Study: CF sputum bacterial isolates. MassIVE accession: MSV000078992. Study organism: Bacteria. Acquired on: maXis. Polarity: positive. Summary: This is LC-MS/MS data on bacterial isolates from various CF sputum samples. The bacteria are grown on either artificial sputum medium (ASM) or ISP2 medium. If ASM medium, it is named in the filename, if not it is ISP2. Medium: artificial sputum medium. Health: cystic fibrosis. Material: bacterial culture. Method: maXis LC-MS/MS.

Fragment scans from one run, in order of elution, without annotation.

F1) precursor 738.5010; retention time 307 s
{"productMz": [437.1907, 438.1921, 271.1898, 138.0501, 637.5988, 648.7849, 438.0471, 439.1934, 445.8684, 320.1328, 448.0556, 575.7521, 398.0474, 131.0623, 571.2259, 573.3248, 695.0632, 362.9278, 387.6804, 423.1809, 392.8567, 634.9390, 200.1016, 324.2862, 598.4855, 438.2403, 439.2555, 535.0746], "y": [100, 35, 11, 11, 10, 10, 10, 10, 10, 10, 10, 10, 9, 9, 9, 9, 9, 9, 9, 9, 9, 9, 8, 8, 8, 8, 8, 8]}

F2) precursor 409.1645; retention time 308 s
{"productMz": [409.1605, 223.9490, 320.2901, 312.7921, 370.1798, 146.1100, 180.0917, 205.0797, 156.0695, 393.3099, 406.3519, 308.1158, 239.9422, 289.1104, 345.3321, 145.0945, 347.1535, 338.2993, 102.0836, 250.9255, 330.2641, 192.0615, 294.9231, 351.8586, 272.1930, 275.1655, 304.8627, 344.3066], "y": [100, 32, 31, 28, 27, 25, 23, 23, 20, 20, 20, 20, 20, 20, 20, 19, 19, 19, 18, 18, 17, 17, 17, 17, 17, 17, 17, 17]}

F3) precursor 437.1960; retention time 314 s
{"productMz": [437.1925, 435.3872, 303.1136, 341.2695, 175.0385, 245.8270, 354.1909, 270.3152, 362.8968, 379.2180, 270.1811, 141.0795, 156.9779, 189.0020, 380.1639, 87.0259, 332.2916, 328.3089, 384.3376, 434.3855, 109.0578, 177.0845, 309.8116, 331.2045, 203.0786, 327.6765, 304.1299, 325.1029], "y": [100, 10, 5, 5, 4, 4, 4, 4, 4, 4, 4, 4, 4, 4, 4, 4, 4, 4, 4, 4, 4, 4, 4, 4, 4, 4, 3, 3]}

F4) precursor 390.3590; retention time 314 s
{"productMz": [328.3174, 390.3534, 284.2935, 149.0145, 146.1147, 285.3037, 107.0846, 132.0364, 328.2602, 74.0240, 102.0896, 342.8960, 132.0941, 302.1381, 246.1047, 250.1002, 169.0781, 290.1894, 286.2847, 203.9500, 300.2839, 264.2717, 309.0312, 336.3222, 214.1177, 271.7498, 336.1908, 227.0679], "y": [100, 61, 40, 17, 13, 13, 12, 12, 12, 12, 12, 12, 12, 12, 11, 11, 11, 10, 10, 10, 10, 10, 10, 10, 9, 9, 9, 9]}

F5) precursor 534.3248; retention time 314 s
{"productMz": [184.0674, 437.1905, 149.9734, 519.3270, 104.1018, 310.2757, 274.2910, 158.9609, 94.8605, 185.0711, 263.0925, 86.0892, 258.0952, 318.0993, 335.2524, 355.1913, 88.8769, 112.0998, 398.8488, 245.1723, 530.2294, 186.0731, 305.2551, 424.8106, 400.2447, 340.0871, 118.9682, 169.8732], "y": [100, 21, 16, 16, 15, 15, 15, 14, 14, 14, 14, 13, 13, 13, 13, 13, 13, 13, 13, 12, 12, 12, 12, 12, 12, 12, 11, 11]}

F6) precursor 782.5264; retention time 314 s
{"productMz": [368.3107, 369.3154, 437.1931, 370.3067, 438.1946, 380.7848, 549.4305, 596.3253, 133.0741, 293.9669, 327.1185, 573.9384, 466.9823, 780.2001, 691.1127, 495.0803, 492.2645, 531.1232, 202.1526, 260.1127, 439.1898, 439.2172, 456.9421, 316.3169, 350.8886, 455.1959, 348.8898, 369.2002], "y": [100, 35, 23, 17, 16, 14, 13, 11, 11, 10, 10, 10, 9, 9, 9, 9, 8, 8, 8, 8, 8, 8, 8, 8, 8, 8, 7, 7]}

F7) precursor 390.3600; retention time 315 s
{"productMz": [328.3188, 284.2941, 329.3264, 285.2964, 146.1109, 240.2689, 265.1005, 195.0592, 102.0856, 331.2010, 373.3482, 302.0068, 185.8127, 304.9424, 328.2495, 375.2728, 128.9817, 329.1368, 177.8877, 195.1064, 241.2753, 145.0489, 149.0174, 330.3073, 384.2598, 136.1118, 304.1473, 342.2333], "y": [100, 82, 32, 22, 15, 14, 14, 13, 13, 13, 13, 13, 12, 12, 12, 12, 11, 11, 11, 11, 11, 10, 10, 10, 10, 10, 10, 10]}

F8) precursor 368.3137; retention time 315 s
{"productMz": [368.3097, 107.0476, 249.0600, 272.2520, 312.2222, 120.9797, 201.1214, 217.0800, 257.0798, 160.0666, 284.2887, 161.1256, 225.0727, 364.8932, 182.1131, 325.0062, 351.1907, 305.9473, 325.1640, 319.1186, 361.8440, 366.2245, 159.0664, 237.0723], "y": [100, 37, 33, 33, 32, 30, 29, 29, 29, 27, 27, 25, 24, 23, 21, 21, 21, 20, 20, 19, 16, 16, 12, 10]}

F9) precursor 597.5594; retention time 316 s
{"productMz": [310.2691, 311.2656, 310.2251, 188.0678, 109.1202, 281.2043, 250.1664, 288.2879, 441.9610, 486.1613, 497.0967, 194.9230, 373.1790, 332.2917, 497.3052, 581.3837, 242.2498, 311.2352, 312.2679, 595.9418, 436.8439, 488.7969, 199.7722, 324.2857, 354.9515, 353.1882, 392.8916, 457.7762], "y": [100, 20, 13, 12, 12, 12, 11, 10, 10, 10, 9, 9, 9, 9, 9, 8, 8, 8, 8, 8, 7, 7, 7, 7, 7, 6, 6, 6]}

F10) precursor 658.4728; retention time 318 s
{"productMz": [244.2591, 245.2614, 272.1833, 410.8827, 532.1561, 117.8556, 244.1644, 560.8690, 472.1262, 438.1922, 279.1931, 595.0491, 83.0249, 200.1325, 246.2705, 437.1912, 212.1516, 425.2132, 288.9169, 301.1986, 439.2017, 247.1361, 433.8348, 246.3048, 249.1356, 425.1721, 265.9501, 595.1414], "y": [100, 50, 24, 24, 20, 18, 18, 16, 16, 16, 15, 15, 15, 14, 14, 14, 14, 14, 13, 13, 13, 13, 12, 12, 12, 12, 12, 11]}

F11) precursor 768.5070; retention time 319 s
{"productMz": [354.2957, 437.1948, 709.8800, 632.4396, 320.9519, 156.0746, 438.2177, 483.3409, 739.1065, 355.3053, 352.2445, 607.3125, 242.8604, 448.8348, 341.9613, 555.2996, 724.1893, 185.1247, 211.1993, 527.2657, 350.2298, 405.1440, 625.3449, 665.7026, 695.0787, 752.5048, 590.7667, 657.0761], "y": [100, 54, 28, 28, 24, 23, 23, 23, 23, 23, 22, 22, 22, 21, 20, 20, 19, 19, 18, 18, 17, 17, 17, 17, 17, 16, 15, 15]}

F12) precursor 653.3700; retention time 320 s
{"productMz": [437.1916, 241.0965, 439.1951, 324.2838, 339.2590, 348.9429, 437.0234, 368.3146, 331.1689, 189.0817, 583.1176, 175.0836, 294.9268, 584.7907, 143.1123, 120.0778, 262.9317, 454.2083, 479.2731, 438.2683, 279.1001, 325.2937, 90.0457, 457.7131, 438.1891, 491.8506, 607.4402, 386.8191], "y": [100, 22, 19, 17, 17, 15, 15, 14, 14, 14, 14, 13, 13, 13, 13, 12, 12, 12, 12, 11, 11, 11, 11, 11, 11, 11, 11, 10]}
